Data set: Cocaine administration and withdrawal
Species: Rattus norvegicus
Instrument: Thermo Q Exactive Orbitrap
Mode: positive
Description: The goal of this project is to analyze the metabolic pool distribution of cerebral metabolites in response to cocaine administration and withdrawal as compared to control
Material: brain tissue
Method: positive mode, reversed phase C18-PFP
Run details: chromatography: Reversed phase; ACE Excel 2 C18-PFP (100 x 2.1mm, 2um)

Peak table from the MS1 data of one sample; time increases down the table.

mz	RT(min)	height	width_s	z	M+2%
151.3	1.86	2.2e5	2	-	-
338.9	1.86	2.0e5	2	1	-
166.1	1.87	2.2e7	2	1	1
330.8	1.87	7.3e5	2	1	4
120.3	1.87	1.7e5	2	1	-
198.1	1.88	4.6e6	2	1	2
277.1	1.88	1.7e5	2	1	-
328.1	1.91	1.5e6	2	1	-
360.2	1.91	2.1e5	2	-	-
520.0	1.95	6.8e5	2	1	8
269.1	1.96	8.7e5	2	1	6
196.1	1.96	4.0e5	2	-	-
343.2	1.96	2.0e5	2	-	-
249.2	1.98	6.5e5	9	1	-
220.1	2.01	4.2e6	2	1	2
438.7	2.01	2.8e5	2	1	-
384.2	2.01	2.4e5	2	-	-
461.0	2.01	1.8e5	2	1	22
451.6	2.02	2.0e5	2	1	6
451.5	2.02	2.0e5	3	1	6
358.0	2.04	1.9e6	2	1	3
374.9	2.04	1.1e6	2	1	5
714.9	2.04	5.8e5	2	1	12
374.2	2.04	1.9e5	2	-	-
357.4	2.05	2.2e5	3	-	-
316.3	2.05	1.7e5	2	1	-
386.2	2.06	1.7e5	2	1	6
189.1	2.07	1.9e5	2	1	-
419.8	2.07	2.4e5	2	-	-
438.9	2.09	5.0e5	2	1	-
438.8	2.10	3.3e5	3	1	-
469.4	2.12	1.6e6	2	-	-
625.5	2.12	9.6e5	2	-	-
375.8	2.12	5.2e5	2	1	-
625.0	2.12	3.5e5	4	-	-
357.9	2.13	2.8e5	2	1	-
162.1	2.13	1.6e5	2	-	-
501.2	2.16	8.2e5	2	1	9
499.1	2.16	7.6e5	2	1	-
367.1	2.17	1.0e6	2	1	4
210.1	2.19	1.6e7	2	1	2
196.1	2.19	1.2e6	2	1	-
419.0	2.19	8.0e5	2	1	8
405.0	2.19	5.6e5	2	1	6
209.2	2.20	1.2e6	3	-	-
413.1	2.20	1.6e5	2	-	-
414.0	2.21	4.6e5	1	1	-
399.9	2.21	3.4e5	1	1	-
413.4	2.21	2.2e5	3	-	-
205.1	2.21	3.4e7	2	1	1
408.9	2.21	2.9e6	2	1	3
188.2	2.21	4.6e5	2	1	-
301.4	2.22	3.9e5	2	1	-
816.6	2.22	1.9e5	1	1	-
471.9	2.22	7.6e5	2	-	-
707.1	2.22	5.8e5	2	1	7
288.3	2.22	2.5e5	1	1	-
354.1	2.22	1.8e5	3	-	-
464.9	2.28	1.9e5	2	1	-
612.5	2.30	2.0e5	3	1	-
301.3	2.30	1.0e6	2	1	3
459.6	2.30	3.4e5	3	-	-
611.9	2.30	1.9e5	2	-	-
367.9	2.30	1.7e5	3	-	-
130.2	2.34	2.9e6	2	1	-
626.0	2.43	1.6e5	2	-	-
224.1	2.44	4.4e5	2	1	-
114.2	2.44	4.3e5	2	1	-
300.1	2.44	3.2e5	2	-	-
241.1	2.45	1.8e5	2	1	-
477.3	2.46	1.9e5	2	-	-
359.4	2.48	1.7e5	2	-	-
360.2	2.48	1.9e5	3	1	-
227.2	2.51	2.6e5	18	1	-
469.6	2.51	2.4e5	2	-	-
197.1	2.52	6.9e5	2	-	-
198.1	2.52	2.4e5	2	-	-
170.2	2.54	2.0e6	2	1	-
187.0	2.54	6.9e5	2	1	-
416.2	2.54	2.6e5	3	1	27
536.2	2.54	2.4e5	4	1	-
360.0	2.54	2.2e5	2	-	-
191.1	2.54	2.0e5	3	-	-
169.2	2.55	7.7e6	2	-	-
168.3	2.55	1.6e6	2	-	-
336.8	2.55	5.8e5	2	1	-
598.4	2.55	2.0e5	2	1	-
597.8	2.55	1.8e5	3	-	-
151.2	2.55	1.7e5	8	-	-
352.9	2.55	1.0e6	2	1	-
351.9	2.55	5.2e5	2	-	-
573.9	2.55	2.1e5	2	-	-
374.9	2.55	2.0e5	2	1	-
574.9	2.55	1.8e5	2	1	-
657.8	2.55	1.7e5	2	-	-
185.1	2.56	8.5e6	2	1	-
368.8	2.56	3.2e6	2	1	3
201.9	2.56	9.9e5	2	1	-
367.9	2.56	6.2e5	3	-	-
390.9	2.56	3.6e5	2	1	-
